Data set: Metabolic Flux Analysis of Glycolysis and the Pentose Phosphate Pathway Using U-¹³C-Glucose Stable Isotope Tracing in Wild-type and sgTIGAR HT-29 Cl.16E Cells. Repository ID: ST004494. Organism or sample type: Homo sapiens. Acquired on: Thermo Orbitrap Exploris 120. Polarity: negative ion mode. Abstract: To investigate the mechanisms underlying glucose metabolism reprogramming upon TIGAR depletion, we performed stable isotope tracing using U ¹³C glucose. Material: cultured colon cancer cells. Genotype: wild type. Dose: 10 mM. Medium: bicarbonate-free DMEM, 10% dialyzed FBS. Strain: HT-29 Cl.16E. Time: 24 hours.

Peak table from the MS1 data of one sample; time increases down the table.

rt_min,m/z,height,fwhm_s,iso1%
1.60,241.899,4.9e5,2,-
1.60,195.906,4.2e5,3,-
1.60,603.802,3.1e5,4,-
1.60,213.917,2.7e5,3,-
1.60,332.895,2.3e5,3,-
1.60,562.084,2.3e5,4,-
1.60,486.876,1.6e6,4,-
1.60,316.921,8.8e5,4,-
1.60,842.760,5.2e5,3,7
1.60,106.918,4.9e5,2,-
1.60,826.787,3.9e5,3,-
1.60,688.779,3.8e5,3,-
1.60,773.757,3.5e5,3,-
1.60,748.013,3.5e5,3,-
1.60,917.968,3.2e5,3,16
1.60,518.824,2.2e5,3,-
1.61,168.989,1.3e6,1,-
1.61,656.831,1.0e6,3,-
1.61,672.805,8.9e5,3,-
1.61,417.873,5.9e5,4,-
1.61,203.087,5.2e5,3,-
1.61,817.017,4.9e5,4,17
1.61,334.978,7.8e5,2,11
1.61,336.985,2.4e5,2,-
1.62,101.061,7.9e5,2,-
1.62,338.991,2.8e5,2,-
1.62,858.734,2.2e5,3,-
1.62,339.995,3.3e5,2,-
1.62,986.971,2.3e5,4,-
1.63,223.028,1.1e6,12,-
1.63,129.019,3.4e5,2,-
1.63,101.061,7.8e5,3,8
1.63,217.878,2.6e5,2,-
1.64,238.045,4.5e5,1,-
1.64,155.074,2.1e5,1,-
1.64,129.019,5.2e5,1,-
1.65,85.029,5.4e5,4,-
1.66,158.084,4.1e5,4,-
1.66,157.080,3.8e5,2,-
1.66,153.067,9.6e5,2,-
1.67,155.074,3.6e5,4,-
1.67,108.007,3.0e5,3,-
1.67,238.045,8.2e5,5,10
1.67,243.061,4.3e5,5,-
1.67,240.087,3.7e5,5,-
1.67,110.981,3.6e5,3,-
1.67,242.058,3.1e5,5,-
1.67,158.082,2.5e5,6,14
1.67,334.140,2.4e5,4,-
1.68,235.070,6.9e5,5,12
1.68,157.080,4.0e5,2,-
1.68,240.051,2.9e5,5,-
1.68,239.083,2.6e5,5,-
1.68,237.077,2.4e5,5,-
1.68,119.947,2.5e5,3,-
1.69,153.067,9.7e5,3,10
1.69,110.981,3.4e5,3,-
1.71,143.991,2.7e5,5,-
1.72,73.030,2.2e5,9,-
1.74,192.061,2.6e5,6,-
1.75,201.026,5.3e5,32,-
1.76,119.947,3.0e5,6,-
1.77,223.028,9.1e5,61,-
1.77,143.991,4.1e5,4,-
1.78,168.989,9.4e5,7,-
1.79,191.103,2.5e5,6,-
1.80,119.947,2.9e5,8,-
1.80,152.030,2.5e5,2,-
1.81,85.004,3.3e5,27,-
1.82,116.929,3.7e5,1,-
1.82,152.030,3.6e5,1,-
1.83,186.114,2.5e5,1,-
1.83,101.061,2.3e5,13,-
1.83,163.018,3.0e5,1,-
1.84,201.026,6.8e5,5,-
1.85,236.004,3.4e5,4,13
1.85,108.020,2.3e5,4,13
1.86,136.007,4.7e5,2,5
1.87,163.018,6.9e5,4,5
1.87,247.996,2.2e5,4,-
1.87,136.007,4.9e5,2,5
1.87,116.929,3.7e5,5,-
1.91,168.989,8.2e5,2,-
1.92,186.114,1.1e6,5,10
1.93,119.947,2.2e5,3,-
1.95,168.989,7.6e5,1,-
1.96,143.991,5.1e5,6,3
1.98,168.989,7.2e5,5,-
1.99,119.947,2.1e5,2,-
2.00,349.077,3.9e5,4,-
2.00,116.929,3.1e5,4,-
2.00,119.947,2.0e5,2,-
2.01,352.051,3.7e5,4,18
2.01,272.090,9.1e5,4,20
2.02,85.004,3.2e5,5,-
2.04,119.947,2.2e5,1,-
2.06,116.929,3.1e5,5,-
2.06,119.947,2.2e5,1,-
2.07,203.023,2.1e5,39,-
2.07,168.989,6.9e5,4,-
2.07,234.976,4.5e5,21,-
2.09,143.991,5.6e5,6,-
2.09,387.026,2.8e5,26,-
2.09,223.020,2.7e5,27,8
2.10,116.929,3.2e5,3,-
2.11,305.023,4.1e5,27,-
2.11,85.004,3.2e5,4,-
2.12,119.947,2.3e5,3,-
2.12,217.003,1.1e6,44,-
2.13,143.991,5.9e5,3,-
2.13,130.051,3.5e5,2,-
2.13,201.026,1.4e6,19,-
2.14,165.075,2.9e5,1,-
2.16,492.084,2.6e5,2,-
2.16,157.062,5.3e5,2,-
2.16,242.039,3.0e5,4,-
2.17,201.026,1.2e6,3,-
2.17,157.062,7.1e5,3,-
2.18,130.051,1.6e6,3,6
2.18,86.025,4.5e5,3,-
2.18,144.067,3.4e5,4,-
2.18,148.049,1.2e6,2,-
2.18,493.144,2.3e5,5,31
2.19,515.139,7.3e5,6,-
2.19,89.024,2.6e5,11,-
2.19,72.009,1.4e6,2,-
2.19,340.034,2.7e5,5,-
2.20,222.030,8.0e5,6,-
2.20,221.113,3.6e5,4,-
2.20,436.110,2.3e5,4,-
2.20,72.009,1.8e6,2,4
2.20,620.197,1.0e6,4,-
2.20,238.095,6.1e5,3,-
2.20,247.078,4.9e5,7,-
2.20,145.053,4.0e5,3,-
2.20,411.141,3.5e5,4,31
2.20,160.936,3.3e5,20,-
2.20,445.092,3.2e5,4,-
2.20,433.136,1.5e6,5,21
2.20,538.194,1.4e6,4,32
2.20,296.074,8.0e5,3,10
2.20,367.106,7.5e5,4,19
2.20,116.929,5.6e5,8,-
2.20,269.055,5.5e5,3,14
2.20,275.075,5.3e5,3,-
2.20,146.056,4.5e5,3,-
2.20,702.200,4.4e5,5,-
2.20,306.083,4.3e5,6,14
2.20,550.149,3.1e5,3,-
2.20,636.171,3.1e5,4,43
2.20,103.040,2.8e5,5,-
2.20,241.105,2.6e5,3,-
2.20,277.082,2.5e5,3,-
2.20,341.031,2.4e5,5,-
2.20,240.101,2.4e5,4,-
2.20,277.072,2.3e5,3,-
2.20,200.050,2.2e5,3,-
2.20,598.202,2.2e5,4,-
2.20,298.130,2.2e5,4,-
2.20,265.148,2.1e5,4,-
2.21,302.094,8.6e5,3,33
2.21,301.090,8.4e5,3,-
2.21,239.098,7.4e5,3,-
2.21,233.078,6.2e5,3,-
2.21,143.046,5.0e5,3,-
2.21,274.071,5.0e5,3,-
2.21,807.258,3.9e5,4,47
2.21,725.255,3.9e5,3,46
2.21,304.100,3.8e5,2,-
2.21,280.013,2.7e5,5,-
2.21,705.174,2.5e5,4,-
2.21,120.032,2.5e5,10,-
2.21,446.089,2.2e5,5,-
2.21,197.155,2.1e5,7,-
2.21,202.079,9.3e5,4,17
2.21,168.989,7.1e5,7,-
2.21,203.087,5.0e5,4,-
2.21,112.052,4.7e5,17,-
2.21,621.200,3.5e5,4,-
2.21,554.168,3.0e5,4,36
2.21,427.119,2.8e5,4,-
2.21,518.113,2.2e5,5,27
2.22,115.040,5.2e5,4,-
2.22,224.028,3.3e5,8,-
2.22,88.040,2.6e5,18,-
2.22,516.142,2.4e5,6,-
2.23,72.009,1.2e6,2,-
2.23,322.061,3.2e5,6,-
2.23,597.142,3.2e5,7,-
2.24,130.087,3.0e5,19,-
2.24,328.078,2.7e5,4,16
2.25,410.081,3.7e5,3,20
2.26,112.052,3.8e5,4,-
2.26,492.084,2.5e5,4,25
2.26,201.026,1.3e6,15,-
2.27,165.075,1.7e6,4,-
2.28,208.065,2.2e5,3,-
2.29,168.989,6.8e5,6,-
2.30,85.004,4.6e5,29,-
2.30,317.148,1.1e6,4,-
2.31,160.007,3.1e5,4,-
2.31,209.155,6.3e5,6,-
2.31,364.282,5.8e5,3,29
2.32,243.062,7.0e5,3,-
2.32,208.065,4.9e5,3,-
2.32,70.030,2.8e5,4,-
2.32,425.176,2.3e5,4,-
2.32,147.045,1.0e6,2,-
2.32,365.167,1.0e6,4,23
2.32,168.989,6.7e5,2,-
2.32,436.240,5.6e5,3,21
2.32,272.099,5.6e5,5,10
2.32,288.077,4.9e5,5,14
2.32,203.087,4.0e5,4,-
2.32,378.120,4.0e5,4,13
2.32,131.084,3.8e5,4,-
2.32,244.985,2.9e5,4,-
2.32,449.194,2.7e5,3,-
2.32,448.196,2.1e5,3,-
2.33,202.079,8.2e5,5,16
2.33,518.244,6.7e5,4,24
2.33,343.172,4.6e5,4,-
2.33,294.094,3.6e5,7,-
2.33,253.145,3.5e5,6,-
2.33,293.176,2.5e5,5,23
2.33,377.123,2.3e5,4,-
2.33,141.017,1.9e6,2,-
2.33,447.170,8.5e5,5,22
2.33,600.247,4.9e5,4,31
2.33,529.173,4.8e5,5,-
2.33,359.150,3.2e5,4,28
2.33,534.217,2.6e5,3,24
2.33,671.320,2.4e5,3,-
2.33,120.032,2.3e5,34,-
2.33,441.153,2.3e5,4,33
2.34,116.929,5.7e5,4,-
2.34,299.138,5.0e5,4,-
2.34,168.989,6.9e5,1,-
2.34,188.046,4.8e5,4,11
2.34,265.148,2.5e5,5,-
2.35,112.052,4.9e5,17,-
2.36,114.056,2.8e5,11,-
2.37,376.097,3.6e5,7,-
2.37,458.100,2.8e5,8,-
2.38,168.989,6.1e5,2,-
2.38,181.051,2.1e5,1,-
2.39,119.947,2.4e5,4,-
2.40,305.023,3.1e5,5,-
2.40,143.991,4.3e5,5,-
2.40,223.020,2.1e5,4,9
2.43,164.072,1.2e6,2,-
2.43,181.051,6.2e5,4,11
2.44,168.989,6.0e5,7,5
2.45,168.025,6.5e5,3,-
2.45,166.018,4.0e5,2,-
2.46,214.016,1.2e6,6,-
2.46,134.895,2.8e5,13,-
2.47,117.958,2.4e5,5,-
2.47,442.016,2.1e5,4,-
2.48,181.051,3.1e5,3,-
2.49,168.025,8.5e5,4,-
2.49,166.018,6.3e5,3,7
2.49,189.971,4.6e5,6,-
2.50,367.092,2.6e5,3,17
2.50,215.065,7.9e5,2,-
2.51,447.170,3.0e5,4,17
2.51,293.176,2.5e5,5,-
2.51,359.150,2.1e5,4,-
2.52,365.167,4.3e5,4,19
2.52,272.099,4.1e5,5,-
2.52,239.070,2.8e5,4,-
2.52,520.167,2.1e5,6,36
2.52,215.065,7.9e5,3,9
2.52,288.077,3.9e5,4,18
2.52,131.084,3.4e5,4,-
2.52,157.037,3.1e5,3,-
2.52,343.172,2.9e5,3,16
2.53,164.072,1.1e6,7,-
2.53,116.929,6.8e5,8,-
2.53,299.138,2.7e5,3,21
2.53,194.906,2.6e5,5,-
2.53,114.056,2.1e5,13,-
2.53,202.079,8.3e5,5,-
2.53,209.155,6.1e5,7,15
2.53,438.162,3.2e5,4,-
2.53,119.947,2.8e5,13,-
2.53,378.141,2.1e5,3,29
2.54,358.084,6.9e5,4,18
2.54,188.046,3.7e5,4,-
2.54,356.159,1.1e6,3,23
2.54,74.025,2.1e5,2,-
2.55,288.060,1.1e6,4,11
2.55,429.154,8.2e5,3,27
2.55,159.093,7.1e5,4,9
2.55,168.989,5.8e5,2,-
2.55,128.035,2.5e5,51,-
2.55,116.051,5.8e5,4,-
2.55,261.041,5.3e5,4,-
2.55,142.066,2.2e5,4,-
2.55,451.136,2.2e5,3,27
2.56,511.158,2.4e5,4,27
2.56,285.085,1.1e6,4,17
2.57,307.068,5.0e5,4,-
2.57,166.082,4.3e5,4,-
2.57,264.086,2.4e5,4,-
2.57,201.026,1.1e6,4,-
2.57,225.065,7.7e5,4,-
2.57,160.936,2.2e5,8,-
2.57,256.059,2.6e5,4,-
2.58,158.939,2.1e5,16,-
2.58,148.063,2.6e5,1,-
2.59,164.072,8.0e5,8,-
2.59,147.060,3.8e5,1,-
2.60,145.053,1.1e6,1,-
2.60,112.052,4.1e5,3,-
2.61,148.063,1.0e6,2,-
2.61,147.060,9.9e5,2,-
2.62,116.929,5.1e5,2,-
2.62,168.989,6.0e5,6,-
2.62,143.046,3.6e5,2,-
2.63,277.072,9.3e5,4,32
2.63,274.071,1.9e6,4,-
2.63,304.100,1.8e6,4,-
2.63,303.097,1.4e6,4,-
2.63,276.078,8.8e5,4,-
2.63,279.079,3.9e5,5,-
2.63,127.042,2.2e5,4,-
2.64,148.063,1.6e6,4,-
2.64,147.060,1.2e6,3,-
2.64,276.068,6.8e5,4,-
2.64,117.058,6.8e5,2,-
2.64,296.074,5.0e5,4,13
2.64,233.078,4.9e5,4,13
2.64,387.026,2.9e5,8,-
2.64,128.046,2.8e5,4,-
2.64,203.086,2.4e5,6,-
2.64,241.105,1.7e6,4,-
2.64,277.081,1.1e6,4,-
2.64,143.046,4.8e5,3,-
2.64,85.004,3.3e5,7,-
2.64,119.065,3.0e5,4,-
2.64,88.060,2.9e5,4,-
2.64,372.118,2.8e5,2,-
2.64,371.114,2.2e5,2,-
2.65,240.101,1.5e6,4,-
2.65,112.986,3.0e5,7,-
2.65,269.055,2.8e5,4,-
2.65,116.972,2.2e5,6,-
2.66,217.003,1.3e6,4,-
2.66,201.026,1.4e6,13,-
2.66,263.097,4.4e5,10,13
2.66,128.035,2.5e5,6,-
2.67,233.087,2.9e5,11,16
2.67,223.020,2.7e5,9,-
2.67,217.003,1.3e6,8,-
2.67,217.109,6.6e5,5,13
2.67,230.125,4.5e5,4,-
2.67,222.098,4.2e5,4,12
2.67,235.974,4.0e5,56,-
2.67,146.966,1.3e6,3,-
2.67,305.023,4.2e5,8,-
2.68,168.989,5.4e5,2,-
2.68,258.075,2.3e5,3,-
2.68,143.991,3.9e5,10,-
2.68,119.947,2.8e5,5,-
2.68,266.102,2.6e5,4,-
2.70,119.947,2.9e5,2,-
2.71,236.980,2.1e5,4,-
2.73,168.989,5.1e5,3,-
2.74,116.929,4.8e5,1,-
2.75,323.090,2.2e5,3,16
2.75,206.002,6.0e5,4,8
2.75,149.047,5.3e5,4,5
2.75,100.040,4.4e5,4,-
2.75,152.057,3.6e5,4,-
2.75,283.162,3.3e5,3,-
2.75,394.053,2.7e5,4,-
2.76,230.047,1.9e6,4,13
2.76,319.077,1.8e6,3,18
2.76,150.040,2.6e5,4,12
2.76,401.080,2.5e5,3,19
2.76,207.098,2.3e5,3,-
2.76,89.024,3.9e5,34,-
2.76,483.083,2.5e5,4,26
2.76,116.929,4.9e5,3,-
2.76,134.895,2.7e5,7,-
2.78,86.025,3.9e5,5,-
2.78,119.947,2.9e5,4,-
2.78,130.051,2.5e5,3,-
2.79,174.957,9.3e5,1,-
2.79,263.067,6.5e5,2,14
2.79,171.947,2.6e5,2,-
2.80,146.082,3.0e5,1,-
2.80,174.002,2.4e5,8,-
2.82,177.012,9.6e5,6,-
2.82,80.917,1.1e6,1,-
2.82,90.019,9.6e5,2,-
2.82,168.989,6.2e5,6,-
2.82,116.072,2.4e5,2,-
2.83,74.024,8.7e5,5,-
